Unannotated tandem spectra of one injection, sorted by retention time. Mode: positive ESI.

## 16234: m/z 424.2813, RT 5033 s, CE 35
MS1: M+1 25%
data = {406.3086: 100}

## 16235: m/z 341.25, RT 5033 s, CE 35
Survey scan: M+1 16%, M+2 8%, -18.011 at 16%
data = {205.1208: 3, 247.2383: 4, 323.2881: 100}

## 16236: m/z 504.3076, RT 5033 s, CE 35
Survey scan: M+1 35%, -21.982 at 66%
data = {363.3091: 100, 485.3515: 4, 486.1363: 11}

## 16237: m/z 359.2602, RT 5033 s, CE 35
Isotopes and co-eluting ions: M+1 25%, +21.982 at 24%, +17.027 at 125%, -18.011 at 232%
data = {253.1220: 5, 265.2965: 14, 289.1624: 4, 297.2954: 3, 318.3057: 3, 326.9413: 3, 328.1470: 5, 331.3126: 3, 341.1619: 100}

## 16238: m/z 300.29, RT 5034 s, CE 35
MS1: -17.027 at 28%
data = {104.0124: 62, 116.0416: 4, 152.1957: 4, 172.0784: 7, 185.9248: 5, 243.2243: 11, 254.7574: 12, 256.7479: 4, 264.2019: 10, 268.3352: 16, 269.0594: 13, 279.1156: 9, 282.2978: 100, 283.3416: 36, 291.1713: 8}

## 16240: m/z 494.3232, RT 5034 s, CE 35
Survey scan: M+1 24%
data = {184.0355: 18, 476.4530: 100}

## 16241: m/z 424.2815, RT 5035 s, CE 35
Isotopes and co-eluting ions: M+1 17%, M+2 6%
data = {270.3535: 28, 406.3114: 100}

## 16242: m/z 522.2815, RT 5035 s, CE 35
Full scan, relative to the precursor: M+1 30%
data = {337.2944: 100, 504.2917: 19}

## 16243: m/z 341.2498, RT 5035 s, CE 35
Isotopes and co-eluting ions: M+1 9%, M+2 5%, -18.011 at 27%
data = {121.0820: 5, 135.0370: 4, 216.9797: 6, 247.2421: 4, 305.1596: 5, 323.2558: 100}

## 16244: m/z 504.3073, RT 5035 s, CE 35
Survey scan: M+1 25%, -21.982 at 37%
data = {363.2912: 100, 486.2061: 19}

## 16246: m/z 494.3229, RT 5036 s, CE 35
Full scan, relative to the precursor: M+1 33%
data = {184.0569: 13, 476.4865: 100}

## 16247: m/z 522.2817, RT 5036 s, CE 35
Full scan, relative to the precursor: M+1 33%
data = {337.3375: 100, 415.4178: 3, 504.1578: 26}

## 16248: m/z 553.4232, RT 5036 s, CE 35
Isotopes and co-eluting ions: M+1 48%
data = {264.9647: 4, 302.9824: 4, 309.2760: 4, 327.3384: 6, 341.2967: 6, 353.4349: 7, 355.3843: 9, 363.2174: 4, 369.4205: 11, 377.3807: 8, 379.7211: 4, 383.4476: 13, 391.4113: 5, 417.3056: 10, 419.4559: 5, 421.2605: 4, 431.3700: 4, 447.7723: 10, 451.4334: 7, 483.4957: 8, 497.6032: 6, 499.5504: 13, 516.8977: 12, 517.5265: 91, 523.1351: 8, 531.4652: 7, 534.4404: 6, 535.6049: 100}

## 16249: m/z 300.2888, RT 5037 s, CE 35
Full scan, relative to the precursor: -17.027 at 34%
data = {103.9451: 100, 109.9102: 10, 205.7577: 29, 220.0290: 5, 221.8824: 4, 224.2478: 23, 239.9170: 30, 268.9419: 19, 282.0517: 98, 283.0773: 48}

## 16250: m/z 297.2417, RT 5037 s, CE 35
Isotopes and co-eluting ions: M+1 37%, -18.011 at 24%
data = {197.0778: 8, 239.2385: 11, 279.1237: 100}

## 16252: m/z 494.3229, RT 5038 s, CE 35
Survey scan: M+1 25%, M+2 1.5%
data = {184.1009: 20, 476.3744: 100}

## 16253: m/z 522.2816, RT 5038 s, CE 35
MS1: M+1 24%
data = {337.3713: 100, 504.3072: 20}

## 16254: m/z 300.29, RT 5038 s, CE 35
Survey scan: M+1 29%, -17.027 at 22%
data = {104.0760: 92, 148.1775: 9, 162.0406: 25, 167.0135: 5, 222.1662: 18, 229.1269: 24, 251.0357: 10, 258.7819: 11, 259.8594: 7, 262.7710: 34, 265.0700: 14, 269.3029: 9, 282.2608: 100, 283.2685: 37}

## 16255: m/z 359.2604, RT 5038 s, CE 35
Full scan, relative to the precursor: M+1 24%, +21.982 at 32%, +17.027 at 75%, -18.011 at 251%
data = {135.0627: 3, 187.1179: 5, 247.1677: 10, 251.2984: 26, 265.2496: 8, 286.0004: 8, 312.3110: 6, 323.3434: 5, 341.2909: 100}

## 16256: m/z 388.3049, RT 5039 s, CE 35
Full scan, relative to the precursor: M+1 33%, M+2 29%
data = {168.9598: 7, 182.8259: 7, 216.8743: 6, 227.0923: 10, 231.2905: 9, 252.1047: 7, 253.2319: 7, 258.0620: 10, 276.3458: 3, 290.3621: 21, 303.1509: 15, 308.1604: 9, 311.3444: 10, 317.0820: 4, 321.1670: 4, 324.3360: 8, 326.3998: 14, 333.2470: 19, 339.2529: 8, 353.0403: 11, 370.2976: 100}

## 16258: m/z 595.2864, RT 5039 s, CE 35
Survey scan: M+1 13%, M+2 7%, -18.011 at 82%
data = {273.1861: 45, 316.3495: 11, 324.2816: 18, 351.3828: 49, 369.4106: 52, 418.3344: 72, 431.4511: 64, 461.7833: 21, 482.4573: 100, 485.4659: 38, 503.6075: 56, 513.3187: 16, 523.1884: 54, 535.0671: 11, 537.0702: 83, 549.3560: 43, 551.2571: 68, 553.6791: 28, 559.4327: 87, 563.4088: 20, 567.6924: 40, 571.1708: 18, 576.6088: 67, 577.5744: 65}

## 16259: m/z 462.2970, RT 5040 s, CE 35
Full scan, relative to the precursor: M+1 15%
data = {290.3408: 6, 308.3463: 28, 444.2909: 100}

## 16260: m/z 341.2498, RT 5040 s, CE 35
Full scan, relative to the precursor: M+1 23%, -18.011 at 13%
data = {307.2970: 9, 325.2161: 100}

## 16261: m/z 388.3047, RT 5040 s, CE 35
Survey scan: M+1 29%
data = {124.9700: 4, 186.0679: 7, 199.0782: 6, 253.2442: 5, 258.0764: 4, 274.2837: 7, 279.1412: 5, 280.9154: 5, 284.7476: 6, 290.2924: 8, 298.3360: 4, 302.7414: 10, 304.3038: 5, 306.2012: 5, 324.0480: 12, 329.2747: 16, 335.3347: 7, 339.2863: 11, 340.2556: 5, 343.2174: 7, 344.3137: 8, 351.1470: 6, 352.3423: 19, 353.4366: 11, 357.7360: 5, 370.2345: 100, 371.3309: 45, 378.6833: 16}

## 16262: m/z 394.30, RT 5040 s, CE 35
data = {175.1065: 26, 213.2435: 51, 222.2483: 10, 271.2097: 18, 279.1028: 19, 279.9030: 100, 300.1516: 14, 303.6951: 16, 304.6720: 72, 305.2823: 7, 308.0876: 92, 340.6740: 8, 341.3062: 98, 349.9643: 49, 353.1068: 30, 354.7912: 8, 358.1440: 15, 362.4313: 12, 373.2794: 10, 389.6924: 39}

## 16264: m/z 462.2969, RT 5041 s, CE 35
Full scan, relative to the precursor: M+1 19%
data = {444.3221: 100}

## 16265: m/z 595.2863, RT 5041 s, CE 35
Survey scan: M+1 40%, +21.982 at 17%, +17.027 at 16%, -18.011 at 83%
data = {214.9982: 30, 333.3535: 29, 335.1119: 13, 376.2220: 10, 413.4672: 14, 427.3188: 14, 455.3828: 12, 501.6818: 7, 502.7662: 29, 534.1286: 16, 558.4008: 5, 559.1633: 69, 563.3916: 48, 577.4001: 100}

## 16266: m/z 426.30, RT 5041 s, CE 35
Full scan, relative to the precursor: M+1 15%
data = {166.9364: 3, 265.1216: 6, 283.2592: 3, 360.7714: 5, 365.3668: 4, 370.1895: 5, 383.1738: 13, 407.2994: 19, 408.2630: 100}

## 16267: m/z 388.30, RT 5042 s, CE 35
data = {127.0518: 6, 141.9042: 5, 158.9725: 4, 195.1824: 5, 271.0470: 13, 298.1598: 8, 301.2508: 11, 310.9044: 7, 315.1640: 14, 339.2947: 17, 346.8699: 10, 353.2453: 16, 357.1197: 20, 370.4190: 100, 371.1780: 21}

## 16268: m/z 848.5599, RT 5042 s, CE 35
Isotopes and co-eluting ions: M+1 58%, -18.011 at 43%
data = {220.8046: 8, 530.9825: 6, 535.4134: 26, 554.6358: 8, 571.4117: 22, 617.1264: 33, 674.7693: 24, 708.5023: 9, 730.6744: 84, 743.7162: 28, 751.6457: 49, 775.2310: 4, 811.4703: 16, 813.3099: 35, 831.0055: 40, 831.6358: 100, 832.6694: 9}

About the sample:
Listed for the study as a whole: food metagenome, blank sample
MS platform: LTQ-FT (Thermo Fisher Scientific)
Sample: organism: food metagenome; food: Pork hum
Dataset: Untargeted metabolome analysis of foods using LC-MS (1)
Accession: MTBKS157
